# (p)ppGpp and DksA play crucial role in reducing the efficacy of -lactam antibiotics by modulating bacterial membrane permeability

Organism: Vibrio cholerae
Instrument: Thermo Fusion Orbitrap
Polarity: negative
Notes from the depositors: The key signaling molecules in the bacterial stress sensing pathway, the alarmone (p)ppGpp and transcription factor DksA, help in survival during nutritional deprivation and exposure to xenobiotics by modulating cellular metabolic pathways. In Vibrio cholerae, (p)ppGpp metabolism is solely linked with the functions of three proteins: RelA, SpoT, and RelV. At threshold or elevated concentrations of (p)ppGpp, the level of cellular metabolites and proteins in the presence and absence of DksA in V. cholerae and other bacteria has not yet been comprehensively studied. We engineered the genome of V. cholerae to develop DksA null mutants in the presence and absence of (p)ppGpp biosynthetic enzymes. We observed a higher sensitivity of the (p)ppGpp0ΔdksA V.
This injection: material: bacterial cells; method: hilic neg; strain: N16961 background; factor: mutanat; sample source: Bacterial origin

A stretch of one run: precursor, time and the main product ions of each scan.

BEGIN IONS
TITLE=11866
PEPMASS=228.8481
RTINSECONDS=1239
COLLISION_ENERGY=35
149.980 836
92.927 783
63.983 687
59.013 999
53.057 687
END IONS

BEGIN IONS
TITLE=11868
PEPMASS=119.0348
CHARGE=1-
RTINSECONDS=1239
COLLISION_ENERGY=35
59.014 999
END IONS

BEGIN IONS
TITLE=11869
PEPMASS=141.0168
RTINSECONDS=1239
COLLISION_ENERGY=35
59.014 999
END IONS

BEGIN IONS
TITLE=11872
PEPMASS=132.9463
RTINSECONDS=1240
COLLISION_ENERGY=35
84.027 166
60.081 141
59.014 999
50.894 128
END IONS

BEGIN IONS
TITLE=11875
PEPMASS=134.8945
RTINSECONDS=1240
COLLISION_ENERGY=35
134.894 999
99.925 359
59.013 536
50.050 165
END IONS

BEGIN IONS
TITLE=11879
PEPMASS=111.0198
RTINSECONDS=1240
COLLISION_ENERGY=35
111.020 999
70.484 880
END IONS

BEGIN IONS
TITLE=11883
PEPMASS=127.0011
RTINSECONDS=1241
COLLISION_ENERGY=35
125.123 209
112.010 196
72.062 184
68.938 185
59.014 999
END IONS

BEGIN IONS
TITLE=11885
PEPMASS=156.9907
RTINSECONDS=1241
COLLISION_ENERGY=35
59.014 999
END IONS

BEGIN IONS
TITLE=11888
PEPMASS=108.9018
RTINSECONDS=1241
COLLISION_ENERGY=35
94.024 871
89.564 828
84.407 954
81.516 971
77.862 863
71.862 952
70.120 801
61.882 899
56.815 999
END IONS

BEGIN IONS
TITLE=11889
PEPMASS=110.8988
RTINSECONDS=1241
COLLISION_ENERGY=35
99.117 939
98.882 865
92.957 999
END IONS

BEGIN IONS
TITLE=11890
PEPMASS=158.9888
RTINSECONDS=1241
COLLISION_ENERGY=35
61.018 40
60.993 69
59.014 999
END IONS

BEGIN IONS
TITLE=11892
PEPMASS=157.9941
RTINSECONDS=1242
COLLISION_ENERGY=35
60.017 264
59.014 999
END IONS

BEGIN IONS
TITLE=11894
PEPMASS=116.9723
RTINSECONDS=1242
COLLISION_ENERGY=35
99.925 451
95.132 338
94.856 373
81.902 331
59.013 999
50.995 297
50.909 320
END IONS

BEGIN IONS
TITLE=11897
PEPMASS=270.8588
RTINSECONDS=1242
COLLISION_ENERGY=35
124.982 711
80.045 737
74.081 645
68.968 653
59.013 999
END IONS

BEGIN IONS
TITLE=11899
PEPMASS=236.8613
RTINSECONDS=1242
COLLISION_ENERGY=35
206.778 468
188.809 436
160.007 409
141.186 413
95.131 428
88.983 431
86.895 382
72.969 999
59.013 678
54.065 377
END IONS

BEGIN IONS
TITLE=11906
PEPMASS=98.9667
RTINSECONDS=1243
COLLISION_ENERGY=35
94.250 210
82.168 213
68.219 245
62.065 215
60.993 999
50.951 207
END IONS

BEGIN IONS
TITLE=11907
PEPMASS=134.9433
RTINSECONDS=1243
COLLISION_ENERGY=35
121.064 282
99.925 836
59.013 999
58.005 272
END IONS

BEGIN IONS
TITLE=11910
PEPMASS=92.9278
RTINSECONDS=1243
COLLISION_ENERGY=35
73.880 497
65.998 444
65.892 491
65.014 999
53.029 394
END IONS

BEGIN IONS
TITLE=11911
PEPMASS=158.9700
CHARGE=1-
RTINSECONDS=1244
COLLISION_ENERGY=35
60.993 65
59.014 999
END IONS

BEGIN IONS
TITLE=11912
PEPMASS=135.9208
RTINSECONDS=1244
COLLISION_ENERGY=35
131.762 192
126.000 189
104.574 189
90.994 170
72.146 215
68.261 180
61.988 999
END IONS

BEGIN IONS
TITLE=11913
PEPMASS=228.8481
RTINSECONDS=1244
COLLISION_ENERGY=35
134.922 467
111.150 527
96.101 470
92.928 999
59.013 597
END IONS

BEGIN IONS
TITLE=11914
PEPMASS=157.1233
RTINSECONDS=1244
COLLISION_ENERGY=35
59.014 999
END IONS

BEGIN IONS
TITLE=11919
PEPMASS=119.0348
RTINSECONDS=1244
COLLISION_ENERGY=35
59.014 999
END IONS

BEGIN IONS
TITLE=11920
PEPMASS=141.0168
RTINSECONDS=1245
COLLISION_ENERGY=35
59.014 999
END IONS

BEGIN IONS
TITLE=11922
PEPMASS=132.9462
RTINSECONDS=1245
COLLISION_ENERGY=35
120.352 193
111.433 202
97.496 200
95.319 205
84.322 188
60.534 193
59.013 999
END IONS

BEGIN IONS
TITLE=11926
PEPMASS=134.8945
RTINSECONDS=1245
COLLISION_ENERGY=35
134.894 999
116.872 165
107.050 201
100.071 177
99.925 280
90.935 173
60.993 157
59.013 355
END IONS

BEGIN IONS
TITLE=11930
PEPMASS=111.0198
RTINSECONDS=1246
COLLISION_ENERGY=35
111.019 999
109.011 501
59.040 539
51.012 572
END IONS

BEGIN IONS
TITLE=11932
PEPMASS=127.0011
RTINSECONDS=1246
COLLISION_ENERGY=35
113.570 218
112.780 218
108.651 240
94.911 206
83.690 247
73.372 242
72.218 259
59.013 999
57.704 207
55.558 207
53.808 260
50.930 211
END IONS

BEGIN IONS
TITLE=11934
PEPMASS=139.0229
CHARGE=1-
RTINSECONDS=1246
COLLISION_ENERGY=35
139.023 999
115.943 571
109.025 838
76.057 529
67.086 531
51.037 553
50.897 490
50.002 496
END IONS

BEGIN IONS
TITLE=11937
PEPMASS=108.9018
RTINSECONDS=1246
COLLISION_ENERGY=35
102.948 968
102.155 916
97.474 999
72.284 942
52.540 929
50.717 910
END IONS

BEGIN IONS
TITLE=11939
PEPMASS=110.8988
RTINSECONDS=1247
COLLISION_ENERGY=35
108.346 956
100.201 985
95.612 999
93.308 908
75.555 975
74.329 956
71.908 930
67.214 901
62.907 814
57.437 945
END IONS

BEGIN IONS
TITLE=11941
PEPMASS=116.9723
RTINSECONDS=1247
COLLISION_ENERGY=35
99.925 668
90.008 323
75.942 396
59.013 999
END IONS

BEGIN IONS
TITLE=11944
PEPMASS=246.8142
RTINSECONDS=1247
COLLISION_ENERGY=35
176.084 345
175.076 498
140.001 312
109.085 290
108.901 999
94.107 254
66.079 279
59.013 414
END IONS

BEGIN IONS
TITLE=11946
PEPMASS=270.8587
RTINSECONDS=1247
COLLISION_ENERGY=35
190.380 252
173.555 999
143.431 241
117.603 220
112.496 243
72.460 241
68.666 227
59.013 320
53.340 278
END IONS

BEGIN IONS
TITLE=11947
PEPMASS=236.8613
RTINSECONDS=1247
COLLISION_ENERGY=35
167.149 512
156.038 512
99.897 493
93.935 481
72.969 851
59.013 999
56.051 473
END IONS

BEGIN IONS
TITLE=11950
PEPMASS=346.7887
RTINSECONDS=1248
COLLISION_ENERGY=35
295.127 292
279.783 344
239.763 330
173.223 283
150.827 276
110.899 519
108.901 999
96.932 273
69.029 301
67.094 269
62.077 314
END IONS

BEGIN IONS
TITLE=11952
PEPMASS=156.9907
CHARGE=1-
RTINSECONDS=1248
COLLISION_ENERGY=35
59.014 999
END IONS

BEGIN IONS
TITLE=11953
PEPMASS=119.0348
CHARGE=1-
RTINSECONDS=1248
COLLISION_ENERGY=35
59.014 999
END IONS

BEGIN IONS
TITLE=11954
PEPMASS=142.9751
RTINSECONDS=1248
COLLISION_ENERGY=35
80.916 56
59.014 999
END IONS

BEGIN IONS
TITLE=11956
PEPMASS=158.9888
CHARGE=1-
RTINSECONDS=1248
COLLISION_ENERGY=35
60.993 73
59.014 999
END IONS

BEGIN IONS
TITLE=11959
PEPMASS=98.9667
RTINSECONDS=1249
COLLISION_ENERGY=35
62.958 166
60.993 999
59.013 270
54.969 189
50.042 156
END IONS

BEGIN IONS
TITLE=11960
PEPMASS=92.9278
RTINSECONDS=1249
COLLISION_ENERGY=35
65.014 999
64.006 347
59.013 456
53.927 350
END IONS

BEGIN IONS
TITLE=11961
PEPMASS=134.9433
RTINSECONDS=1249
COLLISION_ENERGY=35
130.033 364
103.940 327
99.925 999
90.935 482
79.111 319
76.049 341
60.993 435
59.013 851
54.976 309
END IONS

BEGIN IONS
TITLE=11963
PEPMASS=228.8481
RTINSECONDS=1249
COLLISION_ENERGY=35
123.272 568
92.928 805
83.394 585
59.013 999
54.246 591
52.584 639
END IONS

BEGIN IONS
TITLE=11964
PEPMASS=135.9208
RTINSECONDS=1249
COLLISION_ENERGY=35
131.613 125
119.230 155
78.303 135
61.988 999
56.290 133
51.342 155
END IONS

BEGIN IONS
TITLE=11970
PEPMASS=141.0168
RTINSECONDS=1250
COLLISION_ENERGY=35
59.014 999
END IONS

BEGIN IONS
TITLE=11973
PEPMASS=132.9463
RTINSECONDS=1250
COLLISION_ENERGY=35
117.841 154
96.112 145
88.033 151
59.013 999
END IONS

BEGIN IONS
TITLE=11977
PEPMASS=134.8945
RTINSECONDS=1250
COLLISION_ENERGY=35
134.894 999
128.825 129
107.050 211
99.925 362
93.016 155
90.935 151
60.993 154
59.013 227
56.975 143
55.022 115
END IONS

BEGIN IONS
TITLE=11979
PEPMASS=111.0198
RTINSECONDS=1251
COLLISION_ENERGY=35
111.019 999
101.637 672
99.250 739
94.425 687
72.202 617
61.343 643
55.623 635
55.280 720
51.160 700
51.053 619
END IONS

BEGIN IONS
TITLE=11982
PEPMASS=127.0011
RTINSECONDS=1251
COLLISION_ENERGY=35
111.464 156
83.928 139
75.928 140
59.013 999
51.143 151
END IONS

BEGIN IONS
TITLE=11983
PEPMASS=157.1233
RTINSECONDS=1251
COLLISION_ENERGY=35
59.014 999
END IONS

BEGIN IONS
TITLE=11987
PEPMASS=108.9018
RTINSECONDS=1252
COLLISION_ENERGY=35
102.551 749
86.310 999
77.890 853
67.573 750
54.833 910
51.701 774
50.101 828
END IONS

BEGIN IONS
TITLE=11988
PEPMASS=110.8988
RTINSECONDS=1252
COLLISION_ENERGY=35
92.492 999
80.636 840
65.422 955
62.579 937
59.536 825
END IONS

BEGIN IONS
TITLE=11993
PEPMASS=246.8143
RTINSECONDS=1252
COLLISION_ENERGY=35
176.084 262
175.076 580
123.136 196
110.898 347
108.902 999
END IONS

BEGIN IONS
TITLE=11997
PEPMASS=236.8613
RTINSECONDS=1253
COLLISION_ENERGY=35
176.083 494
140.133 502
124.906 475
79.882 439
72.969 580
59.013 999
END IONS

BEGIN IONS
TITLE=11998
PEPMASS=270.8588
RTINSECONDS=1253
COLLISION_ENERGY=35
267.834 542
149.089 506
97.081 535
81.026 565
59.013 999
END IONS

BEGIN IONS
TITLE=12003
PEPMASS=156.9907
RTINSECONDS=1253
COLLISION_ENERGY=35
59.014 999
END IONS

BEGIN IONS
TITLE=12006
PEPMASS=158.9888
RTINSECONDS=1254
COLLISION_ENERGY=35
60.993 71
59.014 999
END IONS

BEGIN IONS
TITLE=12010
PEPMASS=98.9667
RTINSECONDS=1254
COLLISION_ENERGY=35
89.885 213
71.008 227
60.993 999
56.891 212
END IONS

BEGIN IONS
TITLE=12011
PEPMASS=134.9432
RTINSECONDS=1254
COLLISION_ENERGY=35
113.846 374
107.050 550
99.925 999
77.075 375
59.013 900
END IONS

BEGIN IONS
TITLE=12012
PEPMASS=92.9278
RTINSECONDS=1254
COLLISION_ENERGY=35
65.014 999
59.013 929
53.039 617
END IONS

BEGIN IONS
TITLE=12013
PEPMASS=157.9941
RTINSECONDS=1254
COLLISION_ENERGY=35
60.017 270
59.013 999
END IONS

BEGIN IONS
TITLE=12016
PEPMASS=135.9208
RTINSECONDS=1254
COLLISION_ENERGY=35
96.135 200
68.955 138
68.100 172
61.988 999
END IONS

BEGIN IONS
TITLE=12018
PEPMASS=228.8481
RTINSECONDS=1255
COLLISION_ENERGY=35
168.995 737
150.003 765
149.990 918
105.941 658
101.950 688
92.928 739
91.899 830
59.013 999
END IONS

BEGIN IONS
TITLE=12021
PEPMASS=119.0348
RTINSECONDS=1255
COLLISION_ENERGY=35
59.014 999
END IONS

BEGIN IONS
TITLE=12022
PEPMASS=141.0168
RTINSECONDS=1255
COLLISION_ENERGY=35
59.014 999
END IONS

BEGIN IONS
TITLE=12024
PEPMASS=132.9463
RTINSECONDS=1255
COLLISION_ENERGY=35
130.971 142
128.148 130
102.907 157
59.013 999
55.989 180
END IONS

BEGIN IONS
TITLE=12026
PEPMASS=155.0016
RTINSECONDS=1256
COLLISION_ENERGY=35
59.014 999
END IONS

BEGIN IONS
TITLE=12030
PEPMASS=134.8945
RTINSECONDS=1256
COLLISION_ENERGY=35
134.894 999
107.050 236
103.884 173
100.125 210
99.925 444
90.935 207
74.003 160
59.013 567
END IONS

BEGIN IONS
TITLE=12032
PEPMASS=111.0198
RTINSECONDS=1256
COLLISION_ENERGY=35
111.019 996
97.913 895
97.875 773
89.993 766
85.022 884
84.975 787
75.873 836
69.902 786
68.984 805
67.085 909
64.061 938
62.026 741
61.081 754
60.920 924
55.991 999
54.062 881
END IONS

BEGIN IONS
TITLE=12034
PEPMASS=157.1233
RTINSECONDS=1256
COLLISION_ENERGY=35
59.014 999
END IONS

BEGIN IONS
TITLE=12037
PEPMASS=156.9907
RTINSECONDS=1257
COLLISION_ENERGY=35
59.014 999
END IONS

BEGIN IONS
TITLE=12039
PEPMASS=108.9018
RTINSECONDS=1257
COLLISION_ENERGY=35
105.625 925
77.999 760
74.298 999
71.122 965
68.238 833
58.867 857
END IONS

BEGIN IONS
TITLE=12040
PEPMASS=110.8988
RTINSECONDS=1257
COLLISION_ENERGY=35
91.191 831
91.137 795
91.058 750
74.888 999
67.481 903
END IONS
